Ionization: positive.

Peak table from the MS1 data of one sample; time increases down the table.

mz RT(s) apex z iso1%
559.507 939 6.0e1 - -
600.558 939 5.8e1 1 58
659.531 939 5.6e1 - -
593.588 939 5.4e1 - -
617.480 939 3.7e1 - -
701.566 939 3.1e1 - -
351.275 939 3.1e1 - -
509.483 940 8.9e1 - -
616.584 940 7.1e1 - -
650.659 940 6.4e1 - -
664.685 940 6.2e1 - -
425.373 940 5.8e1 - -
341.924 940 3.8e1 - -
582.498 940 3.2e1 - -
395.349 940 3.1e1 - -
382.336 940 3.1e1 - -
602.569 940 8.6e1 - -
543.453 940 7.1e1 - -
596.619 940 6.9e1 - -
284.917 940 6.7e1 - -
516.454 940 6.4e1 - -
463.404 940 5.9e1 - -
513.533 940 4.7e1 - -
609.625 940 4.7e1 - -
568.469 940 4.1e1 - -
752.554 940 3.1e1 - -
597.637 940 2.9e1 - -
586.539 941 9.2e1 - -
481.453 941 7.1e1 - -
579.565 941 6.8e1 - -
540.447 941 6.6e1 - -
450.407 941 6.4e1 - -
454.440 941 5.7e1 - -
419.339 941 5.3e1 - -
486.402 941 4.6e1 - -
647.625 941 4.2e1 - -
313.243 941 3.6e1 - -
464.422 941 7.1e1 - -
502.426 941 6.2e1 - -
477.418 941 6.2e1 - -
